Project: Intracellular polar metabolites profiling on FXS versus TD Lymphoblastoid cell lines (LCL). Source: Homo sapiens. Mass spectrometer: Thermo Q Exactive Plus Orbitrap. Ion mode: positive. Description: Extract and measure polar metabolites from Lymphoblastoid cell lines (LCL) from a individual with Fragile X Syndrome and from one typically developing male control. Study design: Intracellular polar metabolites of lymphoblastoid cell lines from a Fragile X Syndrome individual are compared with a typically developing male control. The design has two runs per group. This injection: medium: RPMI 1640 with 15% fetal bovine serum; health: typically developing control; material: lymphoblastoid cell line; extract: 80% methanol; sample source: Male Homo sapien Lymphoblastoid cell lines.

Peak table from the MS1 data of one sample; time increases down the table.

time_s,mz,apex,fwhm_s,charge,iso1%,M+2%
777,245.136,1.5e5,10,-,-,-
777,218.139,2.8e4,15,-,-,-
777,131.082,2.7e4,70,-,-,-
777,121.076,2.6e4,15,-,-,-
777,169.097,2.6e4,7,-,-,-
777,134.097,2.6e4,9,-,-,-
777,143.107,2.4e4,23,-,-,-
777,123.092,2.3e4,26,-,-,-
777,187.144,2.1e4,15,-,-,-
779,111.092,3.9e5,262,1,9,-
779,317.060,4.9e4,22,-,-,-
779,236.164,3.4e4,31,-,-,-
779,309.227,3.4e4,89,-,-,-
779,210.149,2.8e4,13,-,-,-
779,113.060,2.7e4,12,-,-,-
779,214.144,2.7e4,22,-,-,-
780,218.186,9.0e4,55,-,-,-
780,238.115,5.6e4,28,-,-,-
780,714.892,5.4e4,12,-,-,-
780,295.078,4.9e4,20,-,-,-
780,238.180,3.3e4,18,-,-,-
780,186.912,3.0e4,22,-,-,-
780,131.156,2.3e4,13,-,-,-
782,219.109,1.7e5,22,-,-,-
782,260.997,3.6e4,10,-,-,-
782,223.181,3.2e4,82,-,-,-
782,102.055,2.7e4,7,-,-,-
782,225.185,2.1e4,7,-,-,-
783,197.101,2.6e5,22,-,-,-
783,386.207,2.0e5,19,1,18,-
783,158.093,1.2e5,23,-,-,-
783,215.223,4.5e4,22,-,-,-
783,112.112,2.9e4,89,-,-,-
783,124.053,2.7e4,17,-,-,-
783,105.074,2.6e4,12,-,-,-
785,130.098,1.2e5,26,-,-,-
785,219.083,5.1e4,29,-,-,-
785,175.142,4.4e4,22,-,-,-
785,317.047,4.2e4,20,-,-,-
785,175.135,3.7e4,13,-,-,-
785,135.081,2.9e4,31,-,-,-
785,237.081,2.7e4,19,-,-,-
786,176.116,3.0e5,25,-,-,-
786,175.113,1.3e5,25,-,-,-
786,175.097,4.7e4,25,-,-,-
786,322.274,3.0e4,19,-,-,-
786,184.170,2.9e4,42,-,-,-
786,216.123,2.9e4,15,-,-,-
786,205.086,2.4e4,12,-,-,-
788,143.049,3.9e4,257,-,-,-
788,236.149,3.3e4,10,-,-,-
788,313.176,2.8e4,41,-,-,-
788,213.148,2.7e4,9,-,-,-
788,88.048,2.5e4,15,-,-,-
788,284.185,2.4e4,10,-,-,-
788,95.050,2.3e4,19,-,-,-
789,124.044,3.8e4,44,-,-,-
789,114.111,3.4e4,23,-,-,-
789,389.345,2.8e4,54,-,-,-
789,147.984,2.7e4,16,-,-,-
789,302.196,2.5e4,25,-,-,-
789,312.238,2.4e4,12,-,-,-
789,357.934,2.3e4,9,-,-,-
790,155.082,3.5e4,29,-,-,-
790,176.144,3.0e4,28,-,-,-
790,140.118,2.8e4,23,-,-,-
790,159.117,2.7e4,13,-,-,-
792,285.200,4.3e4,177,-,-,-
792,164.115,3.3e4,15,-,-,-
792,126.128,2.7e4,38,-,-,-
792,132.166,2.6e4,15,-,-,-
792,204.123,2.5e4,19,-,-,-
793,212.128,3.1e4,10,-,-,-
793,119.040,2.7e4,6,-,-,-
793,183.078,2.3e4,12,-,-,-
793,123.092,2.2e4,12,-,-,-
795,130.154,4.7e4,196,-,-,-
795,259.963,2.7e4,15,-,-,-
795,190.126,2.6e4,10,-,-,-
796,103.956,2.7e4,20,-,-,-
796,158.165,2.6e4,18,-,-,-
796,228.123,2.5e4,6,-,-,-
796,272.222,2.4e4,12,-,-,-
796,298.238,2.3e4,23,-,-,-
798,133.076,2.8e4,12,-,-,-
798,73.085,2.5e4,7,-,-,-
798,149.014,2.3e4,22,-,-,-
799,157.080,3.0e4,28,-,-,-
799,251.164,2.9e4,16,-,-,-
799,295.227,2.8e4,15,-,-,-
801,322.965,3.9e4,82,-,-,-
801,221.074,2.8e4,19,-,-,-
802,200.201,3.2e4,26,-,-,-
802,238.180,2.0e4,12,-,-,-
804,222.149,2.5e4,16,-,-,-
804,236.149,2.3e4,13,-,-,-
805,302.196,2.8e4,18,-,-,-
805,160.133,2.4e4,18,-,-,-
807,828.589,4.5e4,15,-,-,-
807,227.164,3.1e4,48,-,-,-
807,187.097,2.2e4,15,-,-,-
808,245.136,2.7e5,9,-,-,-
808,289.162,1.8e5,16,-,-,-
808,215.154,1.2e5,12,-,-,-
808,156.042,9.7e4,6,-,-,-
808,189.135,7.3e4,25,-,-,-
808,212.105,4.7e4,37,-,-,-
808,828.421,4.4e4,38,-,-,-
808,104.111,3.9e4,28,-,-,-
808,155.082,3.1e4,41,-,-,-
808,150.113,3.0e4,28,-,-,-
808,284.961,2.9e4,19,-,-,-
808,165.112,2.6e4,34,-,-,-
808,95.050,2.4e4,18,-,-,-
808,147.984,2.2e4,13,-,-,-
809,268.212,1.2e5,45,-,-,-
809,202.144,3.3e4,83,-,-,-
809,281.939,2.9e4,53,-,-,-
809,176.143,2.9e4,57,-,-,-
811,252.163,2.9e4,19,-,-,-
811,251.164,2.8e4,10,-,-,-
811,209.138,2.5e4,13,-,-,-
811,213.148,2.4e4,15,-,-,-
812,252.144,2.8e4,32,-,-,-
812,113.060,2.7e4,28,-,-,-
812,111.081,2.7e4,23,-,-,-
812,237.170,2.4e4,20,-,-,-
812,183.149,2.0e4,12,-,-,-
814,201.973,9.9e4,209,-,-,-
814,182.154,2.7e4,12,-,-,-
814,157.029,2.7e4,25,-,-,-
814,180.904,2.5e4,29,-,-,-
815,180.045,8.3e4,253,-,-,-
815,214.253,3.5e4,104,-,-,-
815,102.055,2.7e4,23,-,-,-
815,216.159,2.7e4,26,-,-,-
817,322.274,3.2e4,28,-,-,-
817,288.253,3.1e4,96,-,-,-
817,88.048,2.1e4,9,-,-,-
818,119.090,3.6e4,41,-,-,-
818,286.958,2.7e4,22,-,-,-
818,140.143,2.6e4,15,-,-,-
820,130.154,4.5e4,39,-,-,-
820,220.925,3.3e4,120,-,-,-
820,136.950,2.4e4,15,-,-,-
821,242.999,6.5e4,194,-,-,-
821,190.126,3.4e4,20,-,-,-
821,177.127,2.8e4,32,-,-,-
821,222.149,2.5e4,19,-,-,-
821,158.165,2.2e4,13,-,-,-
823,164.103,3.7e4,19,-,-,-
823,197.117,2.6e4,12,-,-,-
824,148.060,2.8e4,29,-,-,-
824,74.072,2.6e4,29,-,-,-
824,377.229,2.5e4,23,-,-,-
824,158.922,2.5e4,12,-,-,-
824,140.071,2.4e4,12,-,-,-
824,271.227,2.0e4,16,-,-,-
824,126.078,2.0e4,9,-,-,-
826,221.017,4.4e4,207,-,-,-
826,200.201,3.4e4,26,-,-,-
826,383.217,3.3e4,73,-,-,-
826,126.103,3.3e4,28,-,-,-
826,228.123,2.6e4,15,-,-,-
826,295.227,2.4e4,13,-,-,-
826,200.237,2.1e4,20,-,-,-
827,312.238,3.5e4,22,-,-,-
827,220.178,2.9e4,37,-,-,-
827,140.118,2.9e4,58,-,-,-
828,122.097,3.3e4,72,-,-,-
830,827.921,4.3e4,13,-,-,-
830,209.138,3.0e4,15,-,-,-
831,124.044,4.2e4,37,-,-,-
831,152.082,2.6e4,23,-,-,-
831,111.081,2.4e4,6,-,-,-
833,221.074,3.0e4,45,-,-,-
833,105.074,2.8e4,10,-,-,-
833,120.064,2.7e4,44,-,-,-
833,160.133,2.7e4,6,-,-,-
833,219.983,2.6e4,9,-,-,-
833,115.076,2.2e4,20,-,-,-
834,117.066,3.6e4,203,-,-,-
834,123.117,3.5e4,54,-,-,-
834,223.169,3.0e4,60,-,-,-
834,260.997,3.0e4,44,-,-,-
834,182.024,2.9e4,29,-,-,-
836,186.912,3.9e4,134,-,-,-
836,261.131,2.7e4,13,-,-,-
836,220.206,2.3e4,15,-,-,-
837,223.180,2.9e4,37,-,-,-
837,313.176,2.5e4,10,-,-,-
837,286.201,2.3e4,10,-,-,-
837,111.044,2.1e4,13,-,-,-
839,145.108,4.3e4,34,-,-,-
839,119.040,3.0e4,32,-,-,-
839,244.902,2.9e4,19,-,-,-
839,87.056,2.9e4,37,-,-,-
839,258.206,2.3e4,38,-,-,-
839,239.932,2.2e4,13,-,-,-
840,212.105,4.0e4,47,-,-,-
